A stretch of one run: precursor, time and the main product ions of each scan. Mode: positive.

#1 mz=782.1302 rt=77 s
strong (>30%): 144.079
medium (5-30%): 145.083 161.106 622.029
weak (<5%): 162.110 623.034

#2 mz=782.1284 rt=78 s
strong (>30%): 144.079
medium (5-30%): 145.083 161.106 622.029
weak (<5%): 162.109 623.032

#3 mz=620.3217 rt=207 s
strong (>30%): 477.988 540.005 558.016
medium (5-30%): 169.096 331.953 351.959 393.969 395.966 413.975 415.973 455.987 457.981 475.993 541.008
weak (<5%): 141.101 156.077 289.944 290.925 329.959 353.956 373.964 478.990

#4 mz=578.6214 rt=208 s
strong (>30%): 70.066 110.070 126.053 141.101 156.075 169.096 298.139
medium (5-30%): 98.060 195.112 227.102 255.145 266.148 267.106 366.178 395.191 396.153 397.205 488.231 494.260 495.220 513.230 522.928

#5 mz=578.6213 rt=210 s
strong (>30%): 70.065 110.070 126.054 141.100 156.076 169.096 195.111 298.138 395.189
medium (5-30%): 98.060 227.102 255.146 267.109 369.211 396.149 397.207 492.246 494.260 495.220 522.587 522.922 555.274

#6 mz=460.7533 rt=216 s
strong (>30%): 110.070 129.101 136.073 213.097
medium (5-30%): 84.080 120.082 130.104 156.076 169.095 183.146 185.164 213.161 214.160 247.143 256.164 257.134 270.179 292.163 342.156 360.165 417.183 427.249

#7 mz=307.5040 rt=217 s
strong (>30%): 110.071 129.102 136.075
medium (5-30%): 84.082 86.095 91.054 107.047 111.075 119.048 120.079 121.083 138.125 147.041 169.015 213.096
weak (<5%): 93.045 177.105 195.086 210.160 212.119 247.145 268.107

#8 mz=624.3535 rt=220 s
strong (>30%): 622.028
medium (5-30%): 540.005
weak (<5%): 475.993 477.989 558.015

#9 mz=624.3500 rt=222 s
strong (>30%): 622.029
medium (5-30%): 540.005
weak (<5%): 393.968 455.988 475.993 477.988 558.016

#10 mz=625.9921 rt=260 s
strong (>30%): 623.032
medium (5-30%): 541.008 622.029 624.035
weak (<5%): 129.100 393.970 415.203 476.991 477.994 478.993 540.007 559.023

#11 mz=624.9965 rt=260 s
strong (>30%): 622.029
medium (5-30%): 540.006 623.032
weak (<5%): 393.970 455.988 475.993 477.988 558.017

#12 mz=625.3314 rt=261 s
strong (>30%): 622.029
medium (5-30%): 477.988 540.006 558.017 623.033
weak (<5%): 393.969 413.976 415.972 455.987 475.993 541.008

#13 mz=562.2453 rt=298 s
strong (>30%): 261.028 279.038
medium (5-30%): 107.085 119.084 121.099 129.054 147.115 185.012 201.005 219.017 237.028 280.037 305.051 321.051 323.066 333.049 347.063 393.069 405.071 467.107 489.251 562.247

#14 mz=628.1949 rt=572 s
strong (>30%): 223.063 285.007 299.061 355.068 356.070
medium (5-30%): 73.046 149.045 224.060 225.041 266.998 281.051 286.009 297.083 300.061 301.055 341.019 357.067 359.028 360.029 371.099 372.102 429.088

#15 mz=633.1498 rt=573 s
strong (>30%): 633.150
medium (5-30%): 223.062 285.009 357.066
weak (<5%): 224.062 225.045 264.266 283.047 287.006 299.068 300.064 301.056 355.073 356.069 358.070 361.028

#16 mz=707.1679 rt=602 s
strong (>30%): 707.169
medium (5-30%): 357.067
weak (<5%): 155.010 184.073 223.062 224.063 225.060 283.047 287.007 299.059 300.058 342.020 355.071 356.069 358.065 359.029 360.028 361.026 373.093 431.085 605.553 606.555

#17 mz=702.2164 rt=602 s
strong (>30%): 223.062 285.009 299.061 355.067 356.070 359.029 605.552
medium (5-30%): 167.056 184.073 225.044 281.051 300.061 339.287 341.021 357.066 360.029 371.099 372.103 429.083 430.093 603.535 606.554

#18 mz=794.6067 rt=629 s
strong (>30%): 146.981 184.071 735.533 794.598
medium (5-30%): 185.077 186.076 190.902 195.001 207.999 307.303 589.549 605.550 606.552 607.557 736.533
weak (<5%): 308.298 611.531

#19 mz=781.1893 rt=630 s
strong (>30%): 781.189
medium (5-30%): 184.072 299.063 355.069 356.072 357.065 359.030 606.555
weak (<5%): 223.064 281.060 285.010 300.061 301.058 358.068 360.034 371.101 372.098 373.096 430.088 431.079 605.549 607.550

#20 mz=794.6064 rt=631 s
strong (>30%): 184.072 735.532 794.604
medium (5-30%): 146.980 185.075 186.077 194.998 307.298 589.552 590.553 606.553 736.532 737.534
weak (<5%): 607.552

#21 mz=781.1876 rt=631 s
strong (>30%): 184.072 781.187
medium (5-30%): 223.065 299.065 341.308 355.068 356.069 357.065 359.038 361.032 372.104 605.540
weak (<5%): 185.072 225.058 301.057 360.036 606.549

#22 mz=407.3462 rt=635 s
strong (>30%): 184.072 264.266
medium (5-30%): 124.997 185.076 265.271
weak (<5%): 86.097

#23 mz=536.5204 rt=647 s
strong (>30%): 536.522
medium (5-30%): 240.267 280.297 281.296 282.277 283.279 299.306 408.789
weak (<5%): 300.304 318.791 533.321 534.510

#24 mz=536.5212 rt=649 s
strong (>30%): 282.277 536.522
medium (5-30%): 240.263 280.300 281.293 283.285 299.305 381.798 408.787
weak (<5%): 426.800 534.507

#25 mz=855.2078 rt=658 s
strong (>30%): 855.206
medium (5-30%): 223.061 285.005 299.057 300.065 341.019 355.071 356.070 357.066 359.027 371.097 372.102 373.106 430.089
weak (<5%): 225.040 281.052 297.084 360.022 361.029 431.089 432.087 794.610

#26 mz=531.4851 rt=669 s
strong (>30%): 531.485
weak (<5%): 531.382

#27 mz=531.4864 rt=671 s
strong (>30%): 531.487

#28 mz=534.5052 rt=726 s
strong (>30%): 282.279 532.543 534.508
medium (5-30%): 281.293 324.271 531.383
weak (<5%): 283.281 532.480

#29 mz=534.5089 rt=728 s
strong (>30%): 282.279 532.544 534.506
weak (<5%): 281.297 283.281

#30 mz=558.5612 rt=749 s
strong (>30%): 558.560

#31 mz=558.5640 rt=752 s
strong (>30%): 558.561

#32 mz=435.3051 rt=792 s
strong (>30%): 184.072 264.267
medium (5-30%): 124.999 185.075 256.001 265.269
weak (<5%): 86.095 102.092 140.982 155.033 157.016 167.006 181.051 183.046 184.999 222.965 224.033 257.999 260.000 270.013 273.998 274.996

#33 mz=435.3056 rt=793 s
strong (>30%): 184.072 264.266
medium (5-30%): 124.999 256.000 265.271 273.997
weak (<5%): 86.098 93.070 104.106 143.001 145.013 153.020 155.013 167.037 181.026 181.050 184.025 185.074 195.068 222.964 237.993 274.989

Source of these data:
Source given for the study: food metagenome
Acquired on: maXis
Study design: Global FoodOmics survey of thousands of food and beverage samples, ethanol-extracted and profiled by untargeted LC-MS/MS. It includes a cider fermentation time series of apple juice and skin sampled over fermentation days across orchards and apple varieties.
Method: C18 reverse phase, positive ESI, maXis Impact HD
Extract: ethanol-water
Material: food
Dataset: GFOP - Food - Plate1-26;28
Keywords: Food, Global FoodOmics, GFOP, Beverage
